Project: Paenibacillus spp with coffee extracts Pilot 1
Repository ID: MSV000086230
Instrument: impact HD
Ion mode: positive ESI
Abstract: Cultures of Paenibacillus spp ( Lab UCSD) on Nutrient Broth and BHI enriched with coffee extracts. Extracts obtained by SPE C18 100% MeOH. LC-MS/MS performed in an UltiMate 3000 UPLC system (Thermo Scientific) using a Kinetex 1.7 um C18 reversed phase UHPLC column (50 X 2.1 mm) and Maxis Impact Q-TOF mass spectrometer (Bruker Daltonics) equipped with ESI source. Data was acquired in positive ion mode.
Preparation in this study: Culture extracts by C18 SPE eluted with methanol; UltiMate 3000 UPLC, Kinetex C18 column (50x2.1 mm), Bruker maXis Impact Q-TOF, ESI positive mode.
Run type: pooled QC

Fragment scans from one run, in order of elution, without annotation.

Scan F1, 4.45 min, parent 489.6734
#MZ|abundance (%)
489.6730|8.45
388.0973|3.01
344.1017|2.46
343.1085|10.46
342.1054|100.00
336.1080|2.33
334.0996|3.28
333.1003|26.34
329.0928|3.53
328.0887|32.64
319.0840|6.58
314.0727|13.04
268.0801|11.61

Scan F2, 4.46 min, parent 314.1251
#MZ|abundance (%)
286.0918|5.73
269.0833|13.73
268.0800|100.00
213.0884|2.13
212.0852|14.51
184.0872|7.24

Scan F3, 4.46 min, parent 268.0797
#MZ|abundance (%)
268.0797|98.44
213.0880|7.03
212.0849|66.80
196.0880|3.30
185.0906|11.38
184.0871|100.00
156.0522|4.04

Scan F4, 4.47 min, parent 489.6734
#MZ|abundance (%)
489.6723|7.27
388.0974|4.59
343.1089|10.44
342.1055|100.00
336.1080|6.04
334.0975|2.60
333.0994|24.22
329.0916|4.35
328.0891|38.92
319.0845|5.90
314.0734|16.77
305.0681|2.22
269.0834|2.98
268.0800|15.99

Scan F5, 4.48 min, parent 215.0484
#MZ|abundance (%)
213.0908|17.76
212.0853|96.09
190.0216|8.04
189.0633|8.49
185.0878|10.95
184.0876|100.00
162.0641|8.36
155.0526|11.08
150.9413|11.86
120.9844|8.69
107.0129|16.98
102.9697|15.62
98.9384|13.02
84.9566|8.56

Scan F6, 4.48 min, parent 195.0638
#MZ|abundance (%)
195.0639|26.68
184.0872|6.24
169.1065|2.30
154.0446|7.21
139.0376|3.99
138.0353|100.00
124.0782|2.76
123.0096|15.98
120.9933|2.54
110.0359|24.67
109.0042|3.78
98.0224|3.78
83.0206|7.87
70.0216|2.76

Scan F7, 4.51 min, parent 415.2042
#MZ|abundance (%)
336.1092|5.90
135.0492|14.71
133.0339|2.17
120.0556|12.62
119.0518|100.00
107.0499|11.16
91.0153|4.69

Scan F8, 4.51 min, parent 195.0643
#MZ|abundance (%)
195.0636|28.25
154.0454|4.29
149.0300|5.32
139.0383|4.19
138.0348|100.00
124.0124|2.75
123.0092|19.82
120.9947|20.96
110.0363|26.00
109.0026|4.02
98.0225|6.19
95.0112|13.71
83.0201|5.82
70.0223|3.17

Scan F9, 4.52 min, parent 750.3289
#MZ|abundance (%)
438.1899|14.01
437.1870|48.41
338.2545|2.73
338.1151|2.79
337.1121|20.46
336.1089|100.00

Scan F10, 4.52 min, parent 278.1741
#MZ|abundance (%)
278.1731|33.23
233.1117|61.77
218.0875|77.83
205.0791|66.70
204.0697|33.86
203.0614|33.86
191.0611|100.00
179.0591|40.53
178.0526|26.56
155.0564|47.12
129.0376|29.49
117.0358|64.26
105.0341|58.59
91.0159|47.09

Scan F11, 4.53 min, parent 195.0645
#MZ|abundance (%)
195.0633|29.27
154.0450|5.08
149.0296|4.23
139.0368|6.56
138.0351|100.00
124.0788|4.30
123.0096|16.93
120.9946|24.10
110.0363|25.71
109.0046|5.88
98.0225|3.39
95.0108|15.30
83.0196|6.27
70.0219|4.33

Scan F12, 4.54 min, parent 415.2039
#MZ|abundance (%)
336.1092|5.83
252.9531|2.17
135.0497|13.56
133.0329|3.71
120.0553|12.56
119.0516|100.00
117.0369|2.32
107.0506|8.21
104.0255|3.73
103.0168|2.02
91.0152|6.30

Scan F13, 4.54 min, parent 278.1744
#MZ|abundance (%)
233.1117|61.57
218.0878|60.25
205.0778|42.60
204.0704|31.30
203.0631|33.47
192.0662|21.29
191.0610|100.00
179.0598|36.62
178.0516|28.96
155.0573|36.57
129.0369|23.86
117.0356|66.60
105.0337|41.02
91.0154|47.58

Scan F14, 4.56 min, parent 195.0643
#MZ|abundance (%)
195.0640|19.98
154.0437|4.37
149.0297|2.65
139.0387|5.08
138.0354|100.00
124.0793|3.74
123.0094|13.72
120.9956|8.95
110.0358|20.19
109.0041|5.64
98.0227|4.48
95.0115|10.94
83.0198|9.52
70.0229|2.76

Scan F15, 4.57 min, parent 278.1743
#MZ|abundance (%)
278.1739|26.46
233.1124|67.63
218.0868|62.45
205.0780|55.03
204.0691|37.28
203.0628|32.93
192.0668|26.54
191.0606|100.00
179.0596|41.53
178.0513|29.42
155.0572|43.82
117.0360|74.37
105.0338|52.69
91.0154|40.94

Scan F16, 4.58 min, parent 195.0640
#MZ|abundance (%)
195.0635|23.67
154.0447|5.95
139.0381|5.93
138.0353|100.00
132.9267|2.67
123.0096|12.87
120.9948|8.05
110.0361|22.77
109.0042|4.97
98.0233|3.51
95.0110|5.26
83.0201|9.30
70.0220|3.35
69.0010|2.51

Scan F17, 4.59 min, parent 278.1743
#MZ|abundance (%)
278.1733|28.96
233.1118|71.92
218.0879|58.89
205.0788|54.69
204.0690|41.11
203.0614|32.57
191.0619|100.00
179.0594|42.33
178.0514|28.25
155.0569|45.65
129.0373|25.34
117.0357|71.19
105.0335|54.20
91.0154|44.38

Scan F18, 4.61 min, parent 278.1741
#MZ|abundance (%)
278.1740|24.93
233.1113|57.76
218.0874|61.13
205.0777|53.96
204.0700|23.08
203.0625|39.31
192.0672|20.90
191.0608|100.00
179.0604|44.60
178.0515|28.25
155.0564|36.74
117.0357|57.57
105.0334|54.44
91.0157|42.16

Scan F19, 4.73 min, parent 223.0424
#MZ|abundance (%)
210.9870|10.29
209.9878|8.51
208.9896|100.00
208.0134|9.54
207.0089|60.45
196.9512|10.76
192.9740|10.20
191.9764|8.70
190.9774|73.14
178.9389|7.01
169.0076|21.04
165.0638|7.95
150.9934|9.08
98.9390|6.74

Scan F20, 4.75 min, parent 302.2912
#MZ|abundance (%)
302.2902|100.00
297.0835|3.98
284.2771|18.57
268.0789|2.21
259.2706|1.70
258.2619|2.04
140.9886|1.92
106.0517|9.00
102.0559|3.37
88.0365|8.64
70.0217|2.52

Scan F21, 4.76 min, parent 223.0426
#MZ|abundance (%)
208.9896|94.63
208.0116|17.05
207.0103|52.69
196.9551|20.08
190.9754|100.00
169.0100|22.28
150.9933|13.48
109.0327|13.48
100.9711|9.91
91.0165|12.10

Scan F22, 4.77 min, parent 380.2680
#MZ|abundance (%)
380.2664|85.40
354.1526|7.73
353.1499|6.20
336.1439|8.25
335.1429|4.71
323.1465|6.67
321.2472|20.31
320.2417|100.00
318.1314|5.17
252.9487|4.66
149.1070|3.35
98.9363|4.71

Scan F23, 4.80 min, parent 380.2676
#MZ|abundance (%)
380.2672|82.37
378.2479|3.17
354.1579|5.33
322.2506|4.73
321.2462|14.64
320.2425|100.00
292.9672|3.81
109.0660|2.89
98.9398|3.65

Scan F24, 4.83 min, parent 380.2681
#MZ|abundance (%)
380.2672|98.54
378.2477|4.15
321.2454|22.56
320.2421|100.00
318.2354|2.66
116.9514|2.86
98.9399|2.98

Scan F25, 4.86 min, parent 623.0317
#MZ|abundance (%)
623.0319|83.22
558.0151|34.72
541.0061|9.18
540.0032|100.00
477.9844|39.36
475.9882|25.20
457.9779|6.80
455.9823|22.87
415.9651|14.31
413.9690|16.78
393.9619|27.17
351.9489|11.24
331.9417|14.72
289.9281|8.82

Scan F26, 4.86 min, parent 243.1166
#MZ|abundance (%)
243.1160|25.81
172.0848|3.62
154.0465|13.16
152.9793|7.73
134.9660|14.09
124.0510|3.67
120.0481|8.88
116.9522|35.33
115.0197|2.96
102.9332|3.93
98.9379|100.00
98.0214|7.24
70.0219|8.04

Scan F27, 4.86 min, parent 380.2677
#MZ|abundance (%)
380.2661|99.32
378.2501|13.11
355.1273|5.00
337.1201|8.71
321.2472|20.37
320.2430|100.00
319.2269|5.23
318.2258|32.64
274.9622|6.90
98.9390|6.51

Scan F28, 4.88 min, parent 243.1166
#MZ|abundance (%)
243.1171|16.38
172.0875|3.39
154.0451|18.12
152.9789|7.75
134.9660|27.66
132.9322|4.07
124.0550|7.95
120.0476|21.80
117.9545|3.92
116.9519|51.17
103.0193|4.55
98.9387|100.00
98.0214|4.89

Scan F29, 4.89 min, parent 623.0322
#MZ|abundance (%)
623.0311|90.15
558.0142|33.50
541.0053|9.82
540.0034|100.00
477.9840|37.68
475.9886|22.96
457.9780|6.78
455.9817|19.26
415.9646|13.83
413.9685|15.76
393.9619|25.24
351.9497|8.49
331.9421|12.18
289.9284|7.51

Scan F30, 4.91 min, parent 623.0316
#MZ|abundance (%)
623.0314|85.31
558.0145|32.99
541.0063|10.92
540.0032|100.00
477.9843|41.36
475.9885|24.00
457.9783|6.41
455.9812|21.27
415.9649|13.83
413.9685|16.79
393.9617|26.80
351.9493|9.92
331.9411|13.86
289.9283|8.79

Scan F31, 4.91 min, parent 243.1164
#MZ|abundance (%)
243.1186|8.70
154.0471|15.67
153.0354|6.09
152.9780|14.83
152.0262|3.00
134.9650|14.12
124.0518|6.71
120.0478|15.76
116.9519|42.97
98.9379|100.00

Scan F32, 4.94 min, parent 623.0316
#MZ|abundance (%)
623.0320|86.22
558.0146|34.06
541.0061|10.78
540.0037|100.00
477.9851|41.00
475.9889|25.81
457.9788|7.57
455.9820|23.37
415.9646|15.37
413.9693|15.46
393.9617|27.09
351.9492|9.61
331.9420|15.09
289.9277|8.77

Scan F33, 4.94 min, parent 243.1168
#MZ|abundance (%)
243.1167|4.94
178.0479|4.32
176.9821|5.22
157.9835|4.42
154.0446|18.38
152.9776|7.52
134.9656|19.04
124.0543|7.01
120.0466|7.85
116.9520|46.73
103.0187|5.83
102.9319|3.57
98.9380|100.00
98.0221|5.83

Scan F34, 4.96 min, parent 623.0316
#MZ|abundance (%)
623.0315|87.94
558.0148|35.31
541.0060|10.56
540.0035|100.00
477.9849|41.15
475.9887|26.54
457.9781|8.08
455.9811|21.94
415.9643|15.03
413.9683|16.87
393.9615|26.77
351.9495|9.52
331.9410|14.66
289.9279|7.84

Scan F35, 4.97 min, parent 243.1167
#MZ|abundance (%)
172.0889|5.42
158.9709|3.71
157.9849|6.02
154.0446|23.69
152.9814|11.24
134.9650|26.20
120.0466|33.89
116.9523|43.26
103.0169|5.02
98.9381|100.00
98.0238|6.27

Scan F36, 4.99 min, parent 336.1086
#MZ|abundance (%)
336.1086|100.00
308.0730|10.35
292.9738|4.41
274.9597|5.20
186.9714|4.41
176.0365|5.31
133.0700|3.94
104.9563|16.14
98.9365|5.04
90.9371|6.26

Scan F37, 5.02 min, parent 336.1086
#MZ|abundance (%)
336.1093|100.00
308.0747|5.32
292.9705|4.73
249.1637|4.23
116.9517|4.91
104.9549|11.50
98.9377|3.77

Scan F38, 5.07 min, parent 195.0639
#MZ|abundance (%)
195.0634|22.14
154.0459|4.77
150.9398|2.69
139.0378|4.12
138.0354|100.00
124.0778|2.97
123.0095|18.42
110.0360|22.75
109.0040|6.06
98.0238|3.66
83.0203|8.29
81.0025|2.51
70.0223|2.80
69.0005|2.73

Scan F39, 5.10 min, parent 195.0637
#MZ|abundance (%)
195.0635|25.73
154.0444|7.08
139.0370|5.66
138.0352|100.00
124.0791|3.29
123.0095|18.09
110.0360|26.83
109.0054|8.60
98.0216|5.46
83.0199|8.28
70.0226|2.49
69.0011|2.93

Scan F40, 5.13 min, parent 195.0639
#MZ|abundance (%)
195.0631|20.47
154.0441|7.93
139.0374|4.30
138.0351|100.00
124.0129|2.10
123.0090|16.36
111.0393|2.64
110.0360|24.01
109.0047|4.26
98.0226|4.79
83.0202|7.61
70.0232|2.86
69.0030|2.48

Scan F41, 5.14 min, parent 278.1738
#MZ|abundance (%)
278.1758|23.29
233.1120|52.00
218.0878|60.35
205.0777|52.29
204.0692|26.78
203.0626|28.59
191.0610|100.00
179.0603|19.86
178.0518|27.66
155.0568|40.01
129.0392|15.97
117.0356|51.17
105.0337|50.83
91.0158|42.24

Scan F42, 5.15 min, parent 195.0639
#MZ|abundance (%)
195.0638|27.34
154.0429|6.90
139.0386|4.06
138.0352|100.00
124.0784|4.43
123.0095|17.90
110.0356|27.37
109.0032|3.76
98.0243|4.16
83.0191|6.00
70.0221|2.76
69.0035|2.62

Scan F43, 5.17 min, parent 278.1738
#MZ|abundance (%)
278.1753|29.42
235.1489|26.56
233.1122|65.77
218.0865|72.51
205.0779|48.66
204.0694|36.94
203.0624|27.44
191.0614|100.00
179.0594|26.51
178.0518|24.13
155.0569|45.73
117.0359|63.33
105.0341|52.78
91.0158|34.20

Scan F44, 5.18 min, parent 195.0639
#MZ|abundance (%)
195.0632|27.93
154.0454|5.27
141.1084|2.13
139.0382|5.69
138.0355|100.00
132.9286|2.77
124.0804|3.09
123.0090|21.53
111.0187|2.28
110.0365|33.06
109.0038|5.43
98.0230|7.96
83.0199|9.26
70.0205|2.53

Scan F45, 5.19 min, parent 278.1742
#MZ|abundance (%)
278.1747|30.64
233.1115|71.92
218.0878|55.76
205.0777|52.88
204.0694|34.79
203.0625|36.67
192.0669|25.68
191.0608|100.00
179.0603|26.88
155.0564|32.25
129.0368|24.90
117.0363|53.71
105.0336|45.46
91.0155|44.26

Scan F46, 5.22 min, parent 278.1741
#MZ|abundance (%)
233.1122|71.83
218.0873|75.93
205.0780|73.24
204.0689|35.25
203.0622|33.74
192.0678|23.36
191.0613|100.00
179.0598|31.42
178.0517|26.98
155.0564|45.58
148.9941|21.96
117.0359|71.04
105.0345|59.91
91.0152|50.10

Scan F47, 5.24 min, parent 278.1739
#MZ|abundance (%)
233.1118|39.21
218.0881|38.94
205.0770|32.45
204.0689|15.45
203.0627|23.22
191.0608|54.98
179.0609|14.97
178.0526|17.54
155.0575|18.87
148.9942|100.00
129.0363|18.48
117.0357|35.23
105.0338|40.38
91.0161|23.05

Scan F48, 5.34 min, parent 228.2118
#MZ|abundance (%)
228.2114|100.00
181.0734|2.55
172.1437|3.33
144.1100|3.85
124.0554|2.89
116.0725|5.37
102.0538|18.36
88.0361|16.70
86.0207|3.18
74.0179|3.15
64.9328|5.78

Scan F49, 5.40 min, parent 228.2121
#MZ|abundance (%)
228.2124|100.00
181.0730|4.93
125.0392|6.05
124.0549|8.94
117.0734|5.00
116.0717|7.89
107.0242|6.31
102.0562|17.88
88.0372|26.76
64.9329|11.90

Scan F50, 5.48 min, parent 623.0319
#MZ|abundance (%)
623.0313|82.64
558.0148|31.71
541.0054|9.46
540.0034|100.00
477.9844|41.17
475.9880|24.40
457.9785|7.25
455.9821|21.82
415.9645|16.04
413.9686|15.65
393.9617|24.46
351.9487|10.73
331.9413|14.00
289.9289|8.00

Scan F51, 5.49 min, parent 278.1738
#MZ|abundance (%)
278.1721|21.48
233.1118|53.96
218.0873|62.79
205.0772|38.70
204.0696|21.23
203.0622|29.93
192.0676|24.57
191.0620|100.00
179.0594|41.19
178.0526|31.67
155.0560|33.94
117.0366|51.81
105.0339|65.43
91.0155|37.89

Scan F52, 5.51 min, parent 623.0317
#MZ|abundance (%)
623.0310|82.41
558.0143|33.26
541.0059|9.76
540.0032|100.00
477.9841|38.45
475.9883|22.62
457.9777|7.18
455.9805|21.81
415.9646|14.17
413.9685|15.02
393.9619|23.57
351.9486|9.95
331.9415|15.07
289.9271|8.48

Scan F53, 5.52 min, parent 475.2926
#MZ|abundance (%)
473.3419|10.99
419.2271|2.57
364.1644|12.77
363.1606|69.82
325.1042|2.48
309.1043|2.24
308.0992|19.02
307.0952|96.48
269.0380|2.44
252.0317|15.19
251.0283|100.00
228.9641|2.43
147.0880|2.83
104.9554|3.97

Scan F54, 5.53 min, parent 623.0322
#MZ|abundance (%)
623.0315|80.70
558.0145|33.29
541.0065|8.86
540.0034|100.00
477.9843|34.85
475.9887|22.77
457.9780|6.89
455.9819|20.92
415.9646|14.55
413.9703|14.00
393.9623|27.47
351.9486|9.94
331.9417|11.16
289.9279|7.74

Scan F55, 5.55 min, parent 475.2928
#MZ|abundance (%)
473.3392|3.49
419.2268|4.43
381.1781|2.90
364.1634|20.26
363.1607|69.58
309.0985|2.46
308.0984|17.96
307.0950|91.94
252.0318|12.62
251.0280|100.00
174.9901|2.94

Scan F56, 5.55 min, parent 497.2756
#MZ|abundance (%)
497.2754|100.00
459.2340|2.40
443.2284|2.71
442.2131|13.07
441.2101|36.28
385.1441|4.96
336.1107|2.46
249.1277|2.22
186.9714|7.91
182.9262|2.13
166.9789|2.95
104.9552|8.76

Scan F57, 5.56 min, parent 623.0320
#MZ|abundance (%)
623.0315|82.93
558.0145|33.38
541.0057|8.04
540.0038|100.00
477.9843|41.00
475.9893|23.88
457.9778|6.55
455.9811|23.41
415.9650|13.85
413.9686|17.59
393.9620|25.08
351.9498|10.19
331.9411|13.86
289.9280|9.16

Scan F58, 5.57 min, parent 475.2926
#MZ|abundance (%)
473.3428|3.65
419.2267|3.29
364.1641|15.97
363.1609|65.82
325.1047|2.23
308.0985|16.17
307.0954|82.32
269.0393|3.01
252.0322|14.37
251.0289|100.00
147.0877|2.93

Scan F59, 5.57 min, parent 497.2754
#MZ|abundance (%)
497.2751|100.00
443.2144|2.22
442.2125|12.79
441.2105|37.35
385.1406|2.77
336.1011|2.98
186.9707|5.46
182.9283|3.80
104.9559|8.10

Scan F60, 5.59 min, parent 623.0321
#MZ|abundance (%)
623.0312|83.95
558.0145|32.76
541.0072|10.26
540.0033|100.00
477.9851|37.54
475.9887|23.25
457.9774|6.15
455.9816|20.46
415.9643|15.63
413.9689|15.28
393.9617|27.41
351.9491|9.85
331.9419|12.90
289.9279|8.20

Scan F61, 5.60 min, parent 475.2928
#MZ|abundance (%)
419.2267|3.40
364.1652|14.23
363.1609|58.35
309.1036|2.92
308.0986|15.53
307.0956|86.96
269.0400|3.28
252.0314|14.89
251.0285|100.00
174.9896|2.38

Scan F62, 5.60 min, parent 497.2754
#MZ|abundance (%)
497.2743|100.00
459.2376|0.97
443.2101|1.11
442.2162|8.09
441.2098|33.81
386.1491|1.22
385.1470|3.08
309.1101|1.12
268.9790|1.96
253.0334|1.65
186.9716|4.47
182.9247|1.37
104.9547|2.67

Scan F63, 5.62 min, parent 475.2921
#MZ|abundance (%)
419.2262|3.48
365.1677|2.20
364.1650|17.53
363.1612|66.85
325.1076|2.41
308.0988|15.67
307.0953|89.89
269.0415|3.08
252.0323|14.59
251.0282|100.00
174.9900|2.08
147.0874|2.51

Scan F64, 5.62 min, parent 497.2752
#MZ|abundance (%)
497.2747|100.00
459.2180|1.24
443.2123|0.78
442.2141|8.75
441.2091|35.30
385.1457|2.80
309.1081|0.86
186.9747|1.20
104.9551|2.51

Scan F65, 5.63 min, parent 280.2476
#MZ|abundance (%)
278.1729|22.02
233.1117|49.10
218.0871|58.01
217.0810|26.07
205.0788|62.70
204.0696|35.30
203.0608|28.39
191.0611|100.00
179.0608|27.00
155.0568|25.59
129.0375|27.08
117.0357|57.96
105.0339|32.45
91.0152|46.53

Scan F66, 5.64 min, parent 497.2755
#MZ|abundance (%)
497.2743|100.00
443.2148|1.17
442.2139|9.50
441.2099|33.89
385.1438|3.32
253.0449|0.97
235.0290|0.94
186.9704|1.45
104.9559|2.50

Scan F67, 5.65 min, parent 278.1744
#MZ|abundance (%)
233.1127|80.03
218.0865|68.41
205.0774|45.73
204.0717|30.79
203.0627|29.22
192.0677|32.20
191.0622|100.00
178.0510|33.15
155.0563|45.39
129.0378|28.59
117.0355|63.33
105.0346|51.71
95.0478|25.61
91.0151|60.25

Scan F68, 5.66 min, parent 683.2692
#MZ|abundance (%)
681.4164|2.03
521.2650|6.95
520.2617|28.61
519.2572|100.00
419.2279|3.32
364.1677|2.13
363.1595|9.87
307.0946|4.81
228.9643|2.27
211.1226|10.43

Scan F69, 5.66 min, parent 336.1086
#MZ|abundance (%)
336.1083|100.00
308.0769|7.69
186.9717|8.04
172.9505|5.34
105.9610|6.10
104.9567|48.71
90.9374|10.81

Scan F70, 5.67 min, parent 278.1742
#MZ|abundance (%)
278.1741|35.23
233.1111|64.94
218.0864|92.58
205.0776|62.89
204.0727|43.19
203.0629|44.07
192.0675|32.23
191.0611|100.00
179.0596|38.01
178.0514|38.01
155.0563|40.84
117.0353|55.62
105.0345|56.30
91.0161|46.34

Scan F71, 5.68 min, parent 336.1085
#MZ|abundance (%)
336.1083|100.00
308.0809|9.50
186.9721|12.68
176.0386|6.60
104.9568|48.66

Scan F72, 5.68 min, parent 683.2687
#MZ|abundance (%)
681.4208|6.10
521.2665|5.82
520.2607|34.38
519.2581|100.00
419.2244|4.54
364.1627|2.83
363.1609|12.51
307.0945|5.27
228.9616|3.29
211.1227|11.58

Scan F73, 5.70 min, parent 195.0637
#MZ|abundance (%)
195.0654|22.28
154.0439|10.21
139.0364|8.17
138.0351|100.00
135.0590|2.04
123.0093|17.72
111.0205|2.10
110.0363|31.49
109.0041|9.25
108.0198|2.24
98.0231|4.67
83.0203|8.89
70.0221|3.78

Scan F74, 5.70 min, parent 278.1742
#MZ|abundance (%)
278.1723|22.34
233.1122|57.86
218.0859|81.98
205.0771|62.99
204.0708|37.55
203.0620|20.65
191.0613|100.00
179.0592|28.10
178.0516|36.08
155.0556|36.21
117.0353|78.47
115.0200|22.67
105.0337|67.29
91.0155|36.69

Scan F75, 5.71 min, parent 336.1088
#MZ|abundance (%)
336.1085|100.00
308.0761|17.11
186.9694|14.07
109.0667|5.80
104.9562|66.89
90.9381|16.36

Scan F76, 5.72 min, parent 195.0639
#MZ|abundance (%)
195.0636|31.71
154.0441|7.30
153.0373|2.30
150.9403|2.11
139.0388|5.03
138.0355|100.00
124.0789|6.29
123.0102|21.74
110.0353|20.41
109.0039|4.81
98.0228|3.59
83.0206|7.23
81.0042|3.05
69.0023|3.87

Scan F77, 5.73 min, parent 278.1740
#MZ|abundance (%)
278.1755|35.06
233.1124|73.68
218.0871|74.41
205.0778|76.12
204.0686|42.21
203.0608|45.43
192.0675|37.70
191.0612|100.00
179.0580|38.87
155.0560|34.47
129.0373|33.96
117.0363|56.45
105.0338|66.31
91.0164|38.87

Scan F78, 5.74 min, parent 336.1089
#MZ|abundance (%)
336.1085|100.00
308.0722|11.72
186.9686|22.35
172.9508|6.42
104.9562|61.18
90.9367|7.13

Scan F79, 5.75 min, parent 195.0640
#MZ|abundance (%)
195.0637|16.48
154.0475|6.33
153.0347|2.59
150.9395|2.73
139.0409|4.38
138.0348|100.00
124.0786|3.79
123.0087|13.72
110.0353|27.34
109.0032|2.54
83.0208|5.16
81.0024|2.76
70.0213|2.40
69.0021|2.90

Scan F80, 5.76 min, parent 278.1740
#MZ|abundance (%)
278.1762|22.63
233.1122|60.99
218.0881|64.84
205.0799|43.85
204.0696|27.54
203.0636|23.18
191.0610|100.00
179.0610|20.47
178.0524|17.36
155.0564|25.05
129.0381|19.42
117.0361|37.94
105.0340|47.27
91.0161|23.18

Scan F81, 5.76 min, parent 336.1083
#MZ|abundance (%)
336.1072|100.00
308.0725|5.63
186.9698|14.33
175.0117|5.08
172.9532|5.63
104.9561|68.70
90.9383|14.54

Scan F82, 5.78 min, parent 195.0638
#MZ|abundance (%)
195.0638|19.82
154.0461|4.53
150.9406|2.50
139.0385|4.86
138.0354|100.00
123.0097|10.39
110.0361|19.95
109.0061|2.40
98.0229|6.38
83.0221|6.18
70.0215|4.08

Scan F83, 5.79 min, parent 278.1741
#MZ|abundance (%)
278.1739|33.89
233.1120|70.61
218.0872|56.88
205.0779|48.80
204.0699|31.37
203.0630|30.20
191.0624|100.00
179.0594|41.75
178.0515|31.79
155.0567|45.00
129.0375|28.00
117.0363|86.87
105.0340|48.56
91.0148|37.21

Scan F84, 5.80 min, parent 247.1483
#MZ|abundance (%)
165.0850|5.09
154.0463|7.45
148.0586|21.63
125.0582|5.15
124.0540|100.00
120.0457|10.78
107.0249|13.09
103.0163|5.39

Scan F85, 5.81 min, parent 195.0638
#MZ|abundance (%)
195.0628|32.74
154.0451|9.67
139.0391|8.21
138.0356|100.00
136.0209|2.51
124.0779|2.79
123.0087|15.72
110.0359|29.42
109.0028|7.97
97.0021|3.53
83.0194|2.66
70.0231|5.69

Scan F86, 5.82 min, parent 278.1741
#MZ|abundance (%)
278.1742|26.44
233.1124|66.46
218.0876|77.98
205.0781|51.51
204.0690|32.50
203.0639|32.23
191.0616|100.00
179.0595|35.67
178.0519|35.67
155.0565|43.60
129.0392|24.56
117.0355|61.47
105.0335|37.04
91.0156|53.17

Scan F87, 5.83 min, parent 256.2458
#MZ|abundance (%)
256.2455|100.00
158.1258|2.91
144.1097|2.46
130.0899|6.99
116.0725|6.23
104.9557|6.32
102.0546|12.19
100.0380|2.39
90.9367|4.50
88.0358|12.39

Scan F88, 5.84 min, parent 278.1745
#MZ|abundance (%)
233.1129|61.72
218.0877|66.26
205.0776|60.06
204.0702|43.53
203.0648|19.29
192.0679|16.66
191.0609|100.00
179.0606|32.96
178.0512|21.28
155.0576|30.81
129.0363|17.07
117.0358|63.18
105.0334|46.53
91.0154|36.52

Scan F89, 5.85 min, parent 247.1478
#MZ|abundance (%)
154.0448|17.22
148.0574|10.72
124.0537|100.00
120.0482|12.28
107.0247|6.17
98.0218|4.06
70.0215|8.33

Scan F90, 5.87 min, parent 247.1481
#MZ|abundance (%)
165.0857|7.04
154.0438|10.55
148.0575|18.73
125.0550|5.07
124.0541|100.00
120.0471|14.43
107.0240|7.81
70.0216|5.66

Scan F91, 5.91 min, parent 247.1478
#MZ|abundance (%)
165.0844|13.24
154.0445|9.14
153.0396|5.94
148.0578|26.64
124.0539|100.00
120.0479|27.88
107.0261|13.12
98.0212|4.70
83.0196|8.48
